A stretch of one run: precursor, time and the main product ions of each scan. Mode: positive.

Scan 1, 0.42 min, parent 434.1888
very strong, > 50 %: m/z 434.1895
strong, 20–50 %: m/z 169.0948 201.0670
medium, 5–20 %: m/z 127.0842 392.1789 289.1706 159.0550 416.1824 323.1551 202.0695 347.1552 267.1779 374.1694 151.0835 257.1973 272.1444 240.1662 306.1279 235.0568 183.1098 112.0367 116.0693 393.1695 218.0961 129.1008
weak, ≤ 5 %: m/z 266.1014 417.1644 200.0816

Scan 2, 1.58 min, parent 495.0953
very strong, > 50 %: m/z 361.0581 245.0317
strong, 20–50 %: m/z 227.0211 209.0108 343.0476
medium, 5–20 %: m/z 362.0593 190.9997 246.0332 263.0430 344.0501
weak, ≤ 5 %: m/z 228.0255 166.9998 363.0616 197.0100 185.0095 213.0056 198.9876 384.0760 247.0330 152.9836 194.9957 178.9982 181.0137

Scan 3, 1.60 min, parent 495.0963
very strong, > 50 %: m/z 361.0580 245.0319 227.0207
strong, 20–50 %: m/z 343.0474 362.0612
medium, 5–20 %: m/z 209.0080 263.0414 190.9971 246.0351 344.0525
weak, ≤ 5 %: m/z 363.0607 215.0205 213.0028 365.0544 210.0116 192.0028 160.9877 107.0492 228.0228 181.0091 134.9729 176.9819 203.0190 249.0260 217.0003

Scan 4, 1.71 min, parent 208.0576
very strong, > 50 %: m/z 162.0522
strong, 20–50 %: m/z 144.0444
medium, 5–20 %: m/z 134.0582 116.0493 163.0569 148.0395
weak, ≤ 5 %: m/z 106.0622

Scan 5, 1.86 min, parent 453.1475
very strong, > 50 %: m/z 146.0614 231.0412
strong, 20–50 %: m/z 148.0760
medium, 5–20 %: m/z 177.0312 324.1039 131.0431 378.1156 185.0358 130.0470 247.0695
weak, ≤ 5 %: m/z 232.0423 147.0678 204.0504 288.0589 254.0577 134.0067 233.0352 265.0175 181.0579 325.1068 129.0634 100.0777 199.0672 209.0085 155.0791

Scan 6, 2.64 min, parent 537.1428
very strong, > 50 %: m/z 241.0356 223.0257
strong, 20–50 %: m/z 371.0786 205.0149
medium, 5–20 %: m/z 259.0467 389.0921 242.0410 224.0292 372.0826
weak, ≤ 5 %: m/z 260.0508 206.0190 187.1038 243.0388 390.0965 136.0739 373.0733

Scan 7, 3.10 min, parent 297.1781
very strong, > 50 %: m/z 139.0477
strong, 20–50 %: m/z 121.0375
medium, 5–20 %: m/z 110.0683 297.1795 140.0526 95.0887 122.0401 151.1465
weak, ≤ 5 %: m/z 81.0687 95.0592 119.0831 109.1006

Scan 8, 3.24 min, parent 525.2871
very strong, > 50 %: m/z 525.2867
medium, 5–20 %: m/z 120.0789 110.0690 253.0899 416.1469 129.1006 150.0553 86.0968 169.1012
weak, ≤ 5 %: m/z 233.1657 130.0962 136.0740 229.1186 181.1087 229.1538 121.0830

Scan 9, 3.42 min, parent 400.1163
very strong, > 50 %: m/z 354.1106
strong, 20–50 %: m/z 400.1161
medium, 5–20 %: m/z 165.0163 355.1104 327.1003 339.1009 285.0750 288.1326 274.1513
weak, ≤ 5 %: m/z 272.1351 356.1097 86.0950 326.0911 143.1180 171.1097 328.0970 129.0993 183.0242 147.1114 371.1092 334.1373

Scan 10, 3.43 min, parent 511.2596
very strong, > 50 %: m/z 208.0618 335.2364 126.0201
strong, 20–50 %: m/z 211.1459 460.2517
medium, 5–20 %: m/z 353.2459 270.1981 478.2627 261.1609 225.1615 336.2408 209.1311 253.1564 317.2242 227.1390 252.1826 253.1921 209.0639 129.0994 271.2007
weak, ≤ 5 %: m/z 461.2552 183.1155 229.1538 110.0683 262.1063 175.1127 185.1304 239.1771

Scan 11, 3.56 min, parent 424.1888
very strong, > 50 %: m/z 180.1000
medium, 5–20 %: m/z 303.1703 124.0745 181.1014
weak, ≤ 5 %: m/z 304.1699 138.0913 120.0794

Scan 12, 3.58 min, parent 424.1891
very strong, > 50 %: m/z 180.0997
medium, 5–20 %: m/z 124.0731 303.1686 181.1034
weak, ≤ 5 %: m/z 304.1711 254.0689

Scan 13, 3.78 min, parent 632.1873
very strong, > 50 %: m/z 534.2197
strong, 20–50 %: m/z 535.2204
medium, 5–20 %: m/z 552.2295 536.2205
weak, ≤ 5 %: m/z 553.2357 537.2200 343.1649 124.0758 129.1009 173.1281 462.2660

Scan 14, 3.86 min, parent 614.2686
very strong, > 50 %: m/z 462.2666
strong, 20–50 %: m/z 536.2352 520.2677 463.2686 502.2595 337.2520 148.0013 484.2498
medium, 5–20 %: m/z 395.2555 480.2772 500.2156 498.2874 537.2380 538.2760 518.2227 464.2642 338.2536 485.2490 319.2393
weak, ≤ 5 %: m/z 503.2571 126.0184 501.2170 521.2756 481.2791 227.1400 519.2277 359.2317 199.1448

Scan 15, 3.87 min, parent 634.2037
very strong, > 50 %: m/z 536.2350
strong, 20–50 %: m/z 537.2368
medium, 5–20 %: m/z 554.2441 538.2366
weak, ≤ 5 %: m/z 518.2242 555.2484 539.2383 522.2411

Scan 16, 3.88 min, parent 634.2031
very strong, > 50 %: m/z 536.2351
strong, 20–50 %: m/z 537.2383
medium, 5–20 %: m/z 538.2348 554.2451
weak, ≤ 5 %: m/z 555.2515 301.1558 500.2135 539.2337 319.1614 518.2252

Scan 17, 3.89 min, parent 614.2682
very strong, > 50 %: m/z 462.2672 520.2691 484.2467
strong, 20–50 %: m/z 463.2691 337.2500 502.2619 395.2555 536.2355 148.0027 480.2759
medium, 5–20 %: m/z 126.0201 464.2667 481.2830 338.2545 521.2754 537.2396 498.2881 485.2542 319.2389 518.2223 500.2121 481.2391 166.0860 413.2644 538.2726 359.2327 227.1766 503.2645

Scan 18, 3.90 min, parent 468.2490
very strong, > 50 %: m/z 344.1712
strong, 20–50 %: m/z 345.1762
medium, 5–20 %: m/z 285.1580 343.1612 346.1792 297.1176
weak, ≤ 5 %: m/z 180.0996 466.1977 286.1619 468.2425 166.0860 152.0761 284.1470 466.2811 253.1827 197.1294

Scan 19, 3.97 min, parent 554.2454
very strong, > 50 %: m/z 554.2446
strong, 20–50 %: m/z 536.2335
medium, 5–20 %: m/z 120.0780 518.2239 537.2419
weak, ≤ 5 %: m/z 500.2144 551.3132 173.1278 137.0520 234.1193 215.1372 486.3368 538.2465 277.1140 213.1597 180.1022 229.1519 245.0895 534.1977 183.1450

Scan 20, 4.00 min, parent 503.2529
very strong, > 50 %: m/z 272.1256
strong, 20–50 %: m/z 379.1301
medium, 5–20 %: m/z 366.1678 273.1288 260.1248 138.0896 107.0487
weak, ≤ 5 %: m/z 367.1733 254.1159 380.1343 154.0815 381.1352 306.1493 261.1275 120.0773 226.1227

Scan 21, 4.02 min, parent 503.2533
very strong, > 50 %: m/z 272.1258
strong, 20–50 %: m/z 138.0895 366.1687
medium, 5–20 %: m/z 273.1306 260.1258 367.1693 379.1270 107.0467
weak, ≤ 5 %: m/z 448.2514 154.0833 323.2373 261.1295 281.2235 166.0826 139.0918 274.1324 503.2543

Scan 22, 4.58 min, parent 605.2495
very strong, > 50 %: m/z 480.1640
strong, 20–50 %: m/z 481.1690 166.0848
medium, 5–20 %: m/z 462.1544 180.0999 463.1584 318.1327 179.0316
weak, ≤ 5 %: m/z 315.0796 482.1722 344.1111 303.1659 301.1494 355.2612 413.2688

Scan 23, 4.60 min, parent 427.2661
very strong, > 50 %: m/z 427.2657
medium, 5–20 %: m/z 149.0963 157.0999 353.2414 175.1104 199.1454 425.2250 372.2596 107.0830 255.2124 133.0998 196.1168 147.1139 425.2709 253.1551 301.1295 371.2500 400.1261

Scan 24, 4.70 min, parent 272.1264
very strong, > 50 %: m/z 272.1274
strong, 20–50 %: m/z 212.1028 257.1037 196.1082 198.0886 254.1163
medium, 5–20 %: m/z 134.0926 120.0812 226.1179 213.1106 194.0915 179.0916 211.0963 199.0985 184.0697 197.0779 195.1014 180.0961
weak, ≤ 5 %: m/z 205.1077 255.1199 159.1221 258.1065 166.0814 184.1086 236.1058

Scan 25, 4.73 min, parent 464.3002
very strong, > 50 %: m/z 165.0888
strong, 20–50 %: m/z 464.3003
medium, 5–20 %: m/z 166.0922
weak, ≤ 5 %: m/z 137.0941 144.1002 173.1292

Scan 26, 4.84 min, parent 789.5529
very strong, > 50 %: m/z 341.2462
strong, 20–50 %: m/z 359.2570 342.2496
medium, 5–20 %: m/z 360.2602 323.2356
weak, ≤ 5 %: m/z 343.2523 377.2675

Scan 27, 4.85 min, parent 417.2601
very strong, > 50 %: m/z 417.2601
medium, 5–20 %: m/z 341.2465 415.2162 397.2037 342.2496
weak, ≤ 5 %: m/z 398.2066 199.1432 343.2597 171.1163 145.1012 281.2199 379.1859 255.2058 415.3151 227.1738 213.1630 242.1199 387.7366 173.1290 134.1020 288.1234 323.2295 159.1121

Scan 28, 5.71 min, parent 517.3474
very strong, > 50 %: m/z 517.3506
strong, 20–50 %: m/z 515.3334
medium, 5–20 %: m/z 499.3383 148.0021 449.2584 465.2550 497.3278 514.3326 165.0897 149.0953 159.1178

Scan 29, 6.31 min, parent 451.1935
very strong, > 50 %: m/z 313.2722
medium, 5–20 %: m/z 314.2746 311.2571 257.2443 405.1626 282.2777 109.0989 239.2350 95.0840 280.2611
weak, ≤ 5 %: m/z 135.0753 175.1099 387.1481 423.1707 71.0857 312.2599 137.1288 189.1257 240.2360 85.0993

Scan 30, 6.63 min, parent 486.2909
very strong, > 50 %: m/z 313.2723
strong, 20–50 %: m/z 314.2748
medium, 5–20 %: m/z 155.0077 419.1764 98.9824 437.1881 173.0196
weak, ≤ 5 %: m/z 315.2779 247.0560 239.2341

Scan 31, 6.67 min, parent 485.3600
very strong, > 50 %: m/z 485.3602
strong, 20–50 %: m/z 419.1783 313.2716 437.1882
medium, 5–20 %: m/z 401.1640 420.1826 314.2740 383.1570
weak, ≤ 5 %: m/z 149.0940 365.1476 173.0199 109.1014 402.1971 483.3465 464.2417 85.1015 150.0971 155.0053

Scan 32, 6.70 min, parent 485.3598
very strong, > 50 %: m/z 485.3597
medium, 5–20 %: m/z 419.1766 437.1886 401.1685 313.2702
weak, ≤ 5 %: m/z 383.1578 420.1797 402.1712 365.1334 314.2750 347.1617 121.0972 155.0100 98.9833

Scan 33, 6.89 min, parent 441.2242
very strong, > 50 %: m/z 441.2248
strong, 20–50 %: m/z 149.0937
medium, 5–20 %: m/z 165.0881 151.0739
weak, ≤ 5 %: m/z 159.1148

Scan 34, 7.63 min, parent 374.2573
very strong, > 50 %: m/z 337.2032
strong, 20–50 %: m/z 130.9990 149.0101 319.1955 338.2080
medium, 5–20 %: m/z 355.2157 197.1180 167.0195 95.0839 109.0991 263.2339
weak, ≤ 5 %: m/z 320.1949 133.0965 206.1225 341.1937 112.0274 81.0691 147.1094 79.0542 339.2096 83.0877 121.0986 112.9863 337.2775 161.1305 374.2608 93.0697 175.1459

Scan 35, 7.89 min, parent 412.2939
very strong, > 50 %: m/z 376.3171
medium, 5–20 %: m/z 311.1867 377.3219 329.2016 112.9984 293.1765
weak, ≤ 5 %: m/z 330.2020

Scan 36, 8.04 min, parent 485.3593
very strong, > 50 %: m/z 485.3587 321.2742
medium, 5–20 %: m/z 322.2778
weak, ≤ 5 %: m/z 483.3443 343.1906 323.2810

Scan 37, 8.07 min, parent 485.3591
very strong, > 50 %: m/z 485.3582
strong, 20–50 %: m/z 321.2731
medium, 5–20 %: m/z 483.3433 322.2747
weak, ≤ 5 %: m/z 454.3439 323.2816

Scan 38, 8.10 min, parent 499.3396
very strong, > 50 %: m/z 499.3393
medium, 5–20 %: m/z 140.0666
weak, ≤ 5 %: m/z 481.3271 497.3251 483.3497 337.2109 482.3350

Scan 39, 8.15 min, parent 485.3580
very strong, > 50 %: m/z 485.3585
strong, 20–50 %: m/z 321.2741 187.0346 483.3786
medium, 5–20 %: m/z 483.3446 483.3088 322.2804
weak, ≤ 5 %: m/z 453.3687

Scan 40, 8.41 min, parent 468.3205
very strong, > 50 %: m/z 468.3199
strong, 20–50 %: m/z 187.0344 319.2604
medium, 5–20 %: m/z 172.0473 320.2612
weak, ≤ 5 %: m/z 173.0566 213.0867 190.0568 188.0371 151.0741

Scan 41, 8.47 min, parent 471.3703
very strong, > 50 %: m/z 471.3643
strong, 20–50 %: m/z 187.0344
medium, 5–20 %: m/z 188.0382
weak, ≤ 5 %: m/z 469.3274

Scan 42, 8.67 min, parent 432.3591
very strong, > 50 %: m/z 151.0725 414.3467
strong, 20–50 %: m/z 150.0658 415.3483 152.0792
medium, 5–20 %: m/z 191.1042 311.2994 416.3540 177.0872 189.0896 175.0789

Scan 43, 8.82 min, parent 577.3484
very strong, > 50 %: m/z 577.3495
medium, 5–20 %: m/z 279.2341

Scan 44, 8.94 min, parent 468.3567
very strong, > 50 %: m/z 468.3555
medium, 5–20 %: m/z 305.2780 186.0627
weak, ≤ 5 %: m/z 187.0685 204.0744 466.5327 165.0876

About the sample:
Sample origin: Mus musculus
Acquired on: impact
Method: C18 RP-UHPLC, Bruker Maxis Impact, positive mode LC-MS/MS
